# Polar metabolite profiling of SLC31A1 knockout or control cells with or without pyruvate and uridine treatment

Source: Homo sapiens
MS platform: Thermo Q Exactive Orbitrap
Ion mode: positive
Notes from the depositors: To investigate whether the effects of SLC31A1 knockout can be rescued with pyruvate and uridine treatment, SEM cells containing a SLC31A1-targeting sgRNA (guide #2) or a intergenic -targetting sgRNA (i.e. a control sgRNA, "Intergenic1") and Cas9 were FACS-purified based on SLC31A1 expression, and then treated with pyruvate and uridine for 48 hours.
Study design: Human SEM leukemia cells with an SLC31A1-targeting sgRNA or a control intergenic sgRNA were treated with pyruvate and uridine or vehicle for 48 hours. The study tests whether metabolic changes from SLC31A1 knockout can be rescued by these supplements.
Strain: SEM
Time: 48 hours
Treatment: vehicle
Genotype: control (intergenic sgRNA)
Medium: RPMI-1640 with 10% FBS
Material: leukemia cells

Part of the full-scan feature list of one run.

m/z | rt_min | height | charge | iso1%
182.190 | 0.85 | 1.0e5 | - | -
767.559 | 1.46 | 1.0e5 | - | -
884.538 | 1.49 | 1.9e5 | 1 | 89
886.550 | 1.49 | 1.6e5 | - | -
909.541 | 1.49 | 1.5e5 | 1 | 50
943.412 | 1.49 | 1.5e5 | 1 | 61
385.272 | 1.49 | 1.1e5 | 1 | 36
339.288 | 1.49 | 9.2e4 | - | -
862.550 | 1.49 | 6.7e4 | - | -
387.289 | 1.49 | 4.2e4 | - | -
762.521 | 1.51 | 3.8e5 | 1 | 48
814.555 | 1.51 | 3.1e5 | 1 | 50
901.339 | 1.51 | 2.4e5 | - | -
625.515 | 1.51 | 1.7e5 | 1 | 52
577.517 | 1.51 | 1.6e5 | 1 | 55
930.604 | 1.51 | 1.5e5 | 1 | 43
605.549 | 1.51 | 1.5e5 | 1 | 45
100.509 | 1.51 | 1.2e5 | - | -
87.839 | 1.51 | 8.0e4 | - | -
865.570 | 1.51 | 6.4e4 | - | -
860.534 | 1.51 | 6.4e4 | - | -
674.280 | 1.54 | 4.0e5 | 1 | 33
885.361 | 1.54 | 3.9e5 | 1 | 55
869.365 | 1.54 | 2.1e5 | - | -
628.190 | 1.54 | 1.8e5 | 1 | 58
676.295 | 1.54 | 1.5e5 | - | -
886.395 | 1.54 | 1.5e5 | - | -
876.552 | 1.54 | 1.4e5 | 1 | 50
702.208 | 1.54 | 1.4e5 | - | -
603.534 | 1.54 | 1.3e5 | 1 | 55
878.563 | 1.54 | 1.3e5 | - | -
932.618 | 1.54 | 1.2e5 | 1 | 46
90.176 | 1.54 | 1.1e5 | - | -
928.588 | 1.54 | 9.9e4 | - | -
880.582 | 1.56 | 3.8e5 | 1 | 48
776.548 | 1.56 | 3.7e5 | 1 | 62
654.329 | 1.56 | 3.2e5 | 1 | 59
722.506 | 1.56 | 3.0e5 | 1 | 26
554.173 | 1.56 | 2.4e5 | 1 | 43
738.539 | 1.56 | 2.2e5 | 1 | 43
446.991 | 1.56 | 2.0e5 | - | -
190.050 | 1.56 | 1.9e5 | - | -
691.307 | 1.56 | 1.8e5 | - | -
371.100 | 1.56 | 1.8e5 | - | -
774.535 | 1.56 | 1.6e5 | - | -
536.504 | 1.56 | 1.6e5 | - | -
480.156 | 1.56 | 1.4e5 | - | -
721.502 | 1.56 | 1.4e5 | - | -
223.063 | 1.56 | 1.3e5 | - | -
352.320 | 1.56 | 1.3e5 | - | -
684.197 | 1.56 | 1.2e5 | - | -
818.563 | 1.56 | 1.2e5 | - | -
658.288 | 1.56 | 1.2e5 | - | -
695.352 | 1.56 | 1.1e5 | - | -
672.269 | 1.56 | 1.0e5 | - | -
863.556 | 1.56 | 9.9e4 | 1 | 68
87.623 | 1.58 | 3.2e5 | - | -
742.533 | 1.58 | 2.9e5 | - | -
882.596 | 1.58 | 2.8e5 | 1 | 51
884.608 | 1.58 | 2.5e5 | 1 | 52
781.586 | 1.58 | 2.2e5 | - | -
466.174 | 1.58 | 2.1e5 | - | -
520.508 | 1.58 | 2.1e5 | - | -
92.732 | 1.58 | 1.9e5 | - | -
730.569 | 1.58 | 1.8e5 | - | -
89.840 | 1.58 | 1.6e5 | - | -
89.618 | 1.58 | 1.5e5 | - | -
502.041 | 1.58 | 1.4e5 | - | -
888.639 | 1.58 | 1.4e5 | - | -
778.530 | 1.58 | 1.3e5 | 1 | 54
463.130 | 1.58 | 1.3e5 | - | -
740.553 | 1.58 | 1.2e5 | - | -
821.583 | 1.58 | 1.1e5 | - | -
354.336 | 1.58 | 1.1e5 | - | -
92.844 | 1.58 | 1.1e5 | - | -
86.950 | 1.58 | 1.1e5 | - | -
83.617 | 1.58 | 1.0e5 | - | -
690.502 | 1.58 | 9.7e4 | - | -
433.330 | 1.58 | 9.7e4 | - | -
92.620 | 1.58 | 9.6e4 | - | -
85.505 | 1.58 | 9.3e4 | - | -
80.502 | 1.58 | 8.9e4 | - | -
728.553 | 1.58 | 8.5e4 | - | -
449.148 | 1.58 | 8.2e4 | - | -
810.520 | 1.58 | 7.3e4 | - | -
754.528 | 1.61 | 4.0e5 | 1 | 51
690.535 | 1.61 | 3.4e5 | 1 | 38
105.033 | 1.61 | 3.2e5 | - | -
822.596 | 1.61 | 3.2e5 | 1 | 69
89.953 | 1.61 | 2.7e5 | - | -
742.570 | 1.61 | 2.5e5 | 1 | 47
392.253 | 1.61 | 1.8e5 | - | -
92.956 | 1.61 | 1.6e5 | - | -
92.508 | 1.61 | 1.5e5 | - | -
84.283 | 1.61 | 1.3e5 | - | -
401.205 | 1.61 | 1.2e5 | - | -
293.174 | 1.61 | 1.0e5 | - | -
336.325 | 1.61 | 1.0e5 | - | -
81.617 | 1.61 | 1.0e5 | - | -
81.504 | 1.61 | 9.5e4 | - | -
